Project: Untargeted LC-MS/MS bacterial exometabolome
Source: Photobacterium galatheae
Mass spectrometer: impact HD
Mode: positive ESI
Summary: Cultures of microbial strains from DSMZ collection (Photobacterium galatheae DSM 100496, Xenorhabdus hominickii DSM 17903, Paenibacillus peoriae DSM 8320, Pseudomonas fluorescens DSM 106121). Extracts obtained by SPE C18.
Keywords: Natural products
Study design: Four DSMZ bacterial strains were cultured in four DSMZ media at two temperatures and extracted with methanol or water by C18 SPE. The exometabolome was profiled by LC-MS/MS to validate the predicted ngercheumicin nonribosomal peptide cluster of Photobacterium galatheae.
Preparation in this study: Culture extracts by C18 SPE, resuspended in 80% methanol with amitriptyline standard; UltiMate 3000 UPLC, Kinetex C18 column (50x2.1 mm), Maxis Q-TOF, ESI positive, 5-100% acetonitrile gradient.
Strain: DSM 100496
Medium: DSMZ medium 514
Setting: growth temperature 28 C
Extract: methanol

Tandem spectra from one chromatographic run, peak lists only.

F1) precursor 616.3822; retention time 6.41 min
616.3815; 100 | 535.3234; 15 | 560.3162; 7 | 536.3226; 4 | 562.3312; 2 | 561.3135; 1 | 184.8607; 1 | 244.1121; 1 | 486.2363; 1 | 479.2549; 1 | 455.9803; 1 | 537.3322; 1 | 290.1175; 1 | 504.2568; 1 | 558.0135; 1

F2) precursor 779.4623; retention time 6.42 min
779.4590; 100 | 723.3915; 4 | 535.3202; 3 | 776.5106; 3 | 616.3816; 3 | 198.9525; 2 | 184.8579; 2 | 536.3257; 2 | 692.4689; 2 | 228.9632; 2 | 346.7749; 2 | 777.4547; 1 | 775.5184; 1 | 618.3962; 1 | 724.4030; 1

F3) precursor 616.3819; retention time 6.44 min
616.3835; 100 | 535.3221; 19 | 540.0010; 18 | 536.3229; 11 | 477.9834; 10 | 337.0907; 9 | 560.3141; 9 | 226.8539; 8 | 228.9596; 7 | 475.9879; 6 | 186.9658; 6 | 613.4244; 6 | 558.0174; 6 | 346.7766; 5 | 184.8595; 5 | 148.9850; 4 | 561.3185; 4 | 289.9264; 4 | 562.3277; 4 | 415.9747; 4 | 544.2840; 4 | 308.8611; 4 | 324.8136; 4 | 557.3646; 4

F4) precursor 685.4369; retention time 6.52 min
685.4381; 100 | 519.2560; 13 | 549.4905; 7 | 184.8614; 6 | 520.2637; 3 | 185.8650; 3 | 683.3437; 2 | 547.4782; 2 | 600.9817; 2

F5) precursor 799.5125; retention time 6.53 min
799.5126; 100 | 407.2318; 20 | 488.2920; 17 | 663.4094; 15 | 279.1393; 13 | 408.2337; 6 | 360.2032; 6 | 489.2971; 5 | 664.4124; 4 | 797.4991; 4 | 634.1529; 2 | 298.1200; 2 | 219.0997; 2 | 280.1443; 2 | 633.1535; 2 | 732.4598; 1 | 184.8621; 1 | 151.0376; 1 | 743.4324; 1 | 361.2145; 1 | 563.5034; 1 | 665.4078; 1 | 284.7901; 1 | 739.4207; 1 | 733.4689; 1 | 266.1294; 1 | 490.3011; 1 | 564.5104; 1 | 635.1498; 1 | 321.2217; 1 | 194.9719; 1 | 337.0862; 1 | 549.4745; 1 | 735.4808; 1

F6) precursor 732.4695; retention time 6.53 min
732.4698; 100 | 730.4544; 24 | 589.5191; 19 | 590.5200; 9 | 676.4080; 4 | 591.5290; 3 | 677.4080; 2 | 109.0579; 1 | 674.3916; 1 | 675.3868; 1 | 294.2610; 1

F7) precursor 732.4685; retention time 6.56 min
732.4682; 100 | 730.4537; 28 | 589.5176; 6 | 676.4039; 4 | 590.5217; 3 | 677.4059; 2 | 674.3893; 1 | 591.5273; 1 | 279.1394; 1

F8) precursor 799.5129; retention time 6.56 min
799.5131; 100 | 407.2314; 31 | 488.2925; 22 | 663.4100; 11 | 279.1385; 8 | 408.2351; 7 | 489.2966; 6 | 664.4125; 4 | 732.4715; 3 | 151.0388; 3 | 360.2030; 2 | 490.2985; 2 | 733.4686; 2 | 797.4939; 2 | 280.1409; 1 | 665.4193; 1 | 730.4531; 1 | 219.0990; 1

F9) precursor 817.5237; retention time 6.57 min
817.5233; 100 | 732.4689; 27 | 733.4744; 13 | 734.4742; 5 | 761.4655; 2 | 814.5345; 2 | 577.5165; 2 | 651.4144; 1 | 736.4692; 1 | 735.4847; 1 | 815.5031; 1 | 748.4950; 1 | 762.4718; 1

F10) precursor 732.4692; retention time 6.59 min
732.4694; 100 | 730.4533; 24 | 676.4050; 4 | 677.4080; 2 | 674.3888; 1 | 589.5200; 1

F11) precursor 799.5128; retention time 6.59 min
799.5126; 100 | 407.2308; 27 | 488.2945; 20 | 663.4102; 11 | 732.4671; 9 | 279.1389; 9 | 408.2358; 6 | 489.2946; 5 | 664.4148; 5 | 733.4736; 5 | 730.4504; 3 | 151.0390; 2 | 360.2030; 2 | 219.0975; 2 | 797.4930; 2 | 409.2349; 2 | 734.4715; 2 | 280.1445; 1 | 731.4560; 1 | 665.4158; 1 | 718.4475; 1 | 578.3582; 1 | 577.3486; 1 | 651.4044; 1 | 796.4890; 1 | 535.3229; 1 | 490.2930; 1

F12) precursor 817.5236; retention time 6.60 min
817.5233; 100 | 732.4679; 18 | 733.4712; 8 | 734.4726; 3 | 761.4564; 2 | 762.4628; 2 | 645.4070; 1 | 814.5355; 1 | 735.4822; 1 | 762.5054; 1 | 815.5483; 1 | 748.4918; 1 | 577.5165; 1 | 651.4045; 1 | 736.4810; 1

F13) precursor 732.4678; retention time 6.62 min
732.4688; 100 | 730.4529; 54 | 676.4033; 5 | 589.5176; 3 | 674.3884; 3 | 677.4105; 2

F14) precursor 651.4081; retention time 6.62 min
651.4086; 100 | 649.3945; 41 | 595.3444; 4 | 279.1378; 3 | 593.3293; 2 | 596.3484; 2 | 337.0901; 1

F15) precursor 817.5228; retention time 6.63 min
817.5236; 100 | 732.4672; 14 | 733.4683; 4 | 761.4587; 3 | 814.5355; 2 | 651.4084; 2 | 734.4778; 2 | 407.2293; 2 | 762.4993; 2 | 815.5385; 1 | 577.5132; 1 | 813.5224; 1 | 652.4134; 1 | 408.2271; 1 | 664.4145; 1 | 645.4160; 1 | 575.5065; 1 | 735.4694; 1 | 736.4783; 1 | 747.4940; 1 | 346.7773; 1 | 286.9754; 1 | 815.4554; 1 | 763.5126; 1 | 730.4571; 1 | 665.4250; 1 | 732.3901; 1 | 746.4785; 1 | 649.3946; 1

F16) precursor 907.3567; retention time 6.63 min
907.3578; 100 | 488.2914; 4 | 765.4608; 3 | 407.2256; 2 | 744.4648; 2 | 764.5139; 2 | 663.4060; 2 | 748.4976; 2 | 763.5200; 2 | 124.0485; 2 | 578.3417; 1 | 163.9749; 1 | 577.5214; 1 | 726.5110; 1 | 766.4674; 1 | 360.1991; 1 | 762.5075; 1 | 448.1837; 1 | 768.2942; 1 | 446.7039; 1 | 279.1407; 1 | 506.6820; 1 | 905.6026; 1 | 563.5010; 1 | 732.4753; 1 | 886.3885; 1 | 745.4684; 1 | 731.4559; 1 | 760.4984; 1 | 903.5541; 1 | 407.1901; 1

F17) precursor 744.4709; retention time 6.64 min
744.4697; 100 | 663.4116; 7 | 163.9763; 6 | 194.9741; 6 | 688.4052; 4 | 741.5261; 3 | 664.4142; 3 | 600.4993; 3 | 578.5157; 3 | 120.9274; 2 | 698.4845; 2 | 689.4017; 2 | 603.5325; 1 | 742.5311; 1 | 690.4150; 1 | 577.5192; 1 | 549.4844; 1 | 599.5031; 1 | 699.4871; 1 | 601.5067; 1 | 614.3262; 1 | 415.2172; 1 | 519.2487; 1 | 579.5316; 1 | 184.8586; 1 | 604.5427; 1 | 632.3436; 1 | 427.2153; 1

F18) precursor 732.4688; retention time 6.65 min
732.4690; 100 | 730.4536; 38 | 589.5175; 5 | 676.4063; 4 | 674.3933; 2 | 663.4058; 2 | 590.5250; 2 | 677.4088; 2 | 536.5003; 1

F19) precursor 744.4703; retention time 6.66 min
744.4688; 100 | 663.4088; 8 | 688.4050; 4 | 163.9760; 3 | 194.9747; 3 | 664.4120; 3 | 689.4111; 2 | 578.5192; 2 | 741.5239; 2 | 600.5031; 1 | 698.4839; 1 | 120.9255; 1 | 690.4155; 1 | 603.5332; 1 | 665.4174; 1 | 599.5007; 1 | 549.4856; 1 | 742.5283; 1 | 577.5209; 1 | 699.4865; 1

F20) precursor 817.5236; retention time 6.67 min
817.5238; 100 | 664.4113; 9 | 663.4097; 7 | 732.4651; 7 | 814.5247; 4 | 762.5125; 3 | 734.4737; 3 | 746.4808; 3 | 577.5204; 3 | 733.4681; 3 | 407.2325; 3 | 761.4589; 2 | 735.4764; 2 | 651.4130; 2 | 763.5060; 2 | 747.4827; 2 | 736.4839; 2 | 748.4864; 2 | 760.4917; 2 | 665.4111; 2 | 645.4039; 2 | 815.5432; 2 | 575.4988; 1 | 551.4940; 1 | 762.4490; 1 | 100.0683; 1 | 578.5356; 1 | 813.5322; 1 | 666.4208; 1 | 132.9526; 1 | 298.1180; 1

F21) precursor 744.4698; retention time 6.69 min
744.4693; 100 | 663.4098; 16 | 664.4122; 6 | 688.4053; 5 | 163.9759; 2 | 194.9756; 2 | 689.4085; 2 | 578.5200; 1 | 690.4203; 1 | 741.5278; 1 | 698.4841; 1 | 665.4167; 1 | 600.5045; 1 | 120.9259; 1 | 603.5367; 1

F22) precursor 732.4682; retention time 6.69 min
663.4095; 100 | 732.4689; 79 | 730.4515; 62 | 589.5184; 44 | 664.4161; 37 | 590.5212; 16 | 536.5025; 15 | 665.4166; 14 | 674.3896; 8 | 591.5246; 7 | 555.5160; 6 | 676.4013; 6 | 537.5139; 6 | 554.5106; 5 | 729.0059; 5 | 279.1380; 5 | 675.3990; 4 | 95.0395; 4 | 607.3502; 4 | 184.8594; 3

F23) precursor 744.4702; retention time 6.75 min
744.4687; 100 | 663.4105; 65 | 664.4121; 28 | 163.9760; 13 | 578.5223; 8 | 194.9756; 6 | 120.9253; 6 | 741.5251; 6 | 600.5041; 5 | 665.4120; 5 | 688.4042; 5 | 698.4827; 4 | 689.4058; 2 | 577.5121; 2 | 579.5291; 2

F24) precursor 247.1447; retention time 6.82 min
124.0474; 100 | 148.0520; 25 | 165.0822; 14 | 184.8592; 10 | 125.0489; 9 | 189.0842; 7 | 107.0185; 6 | 104.9469; 5 | 149.0582; 4

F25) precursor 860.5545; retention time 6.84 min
860.5554; 100 | 858.5403; 30 | 804.4879; 2 | 805.4890; 1 | 844.4267; 1

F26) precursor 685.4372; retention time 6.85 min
685.4371; 100 | 549.4838; 7 | 519.2561; 6 | 407.2333; 2 | 421.1299; 2 | 184.8599; 2 | 520.2626; 2 | 683.5176; 1 | 682.4492; 1 | 163.9784; 1 | 235.1151; 1 | 541.4126; 1 | 683.2622; 1 | 120.9273; 1 | 545.4423; 1 | 346.7730; 1 | 298.1204; 1 | 683.4373; 1 | 97.0587; 1 | 366.7954; 1

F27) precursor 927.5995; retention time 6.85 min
927.6001; 100 | 407.2306; 18 | 616.3826; 14 | 617.3856; 5 | 663.4108; 5 | 279.1369; 5 | 298.1231; 4 | 379.1877; 3 | 860.5524; 3 | 151.0381; 3 | 219.0984; 3 | 861.5700; 3 | 762.5013; 3 | 408.2374; 2 | 791.4992; 2 | 360.2027; 2 | 763.5178; 2 | 788.5308; 2 | 760.4900; 2 | 664.4166; 2 | 924.3307; 1 | 734.4818; 1 | 176.0378; 1 | 347.1959; 1 | 748.4825; 1 | 535.3239; 1 | 488.2982; 1 | 792.4923; 1 | 761.5020; 1 | 184.8555; 1 | 925.3264; 1 | 251.0936; 1 | 618.3901; 1 | 858.5410; 1 | 862.5614; 1 | 163.9744; 1

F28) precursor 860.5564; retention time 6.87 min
860.5558; 100 | 858.5418; 25 | 804.4920; 2 | 805.4996; 1

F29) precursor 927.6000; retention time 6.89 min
927.5987; 100 | 407.2293; 18 | 860.5595; 10 | 616.3830; 10 | 663.4138; 10 | 760.4935; 9 | 762.5006; 9 | 279.1385; 8 | 924.3411; 7 | 298.1226; 6 | 617.3806; 5 | 861.5638; 5 | 408.2336; 5 | 219.0963; 4 | 763.5079; 3 | 251.0934; 3 | 761.5065; 3 | 266.1286; 3 | 664.4145; 3 | 360.1968; 3 | 163.9777; 3 | 859.5388; 3 | 788.5178; 3 | 858.5475; 3 | 925.3384; 3 | 734.4799; 2 | 862.5613; 2 | 791.4822; 2 | 535.3199; 2 | 789.5259; 2 | 738.5043; 2 | 749.4932; 2 | 871.5305; 2 | 758.5031; 1 | 748.4992; 1 | 925.5813; 1

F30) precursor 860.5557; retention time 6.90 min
860.5563; 100 | 858.5402; 30 | 804.4947; 2 | 805.4964; 1 | 802.4778; 1
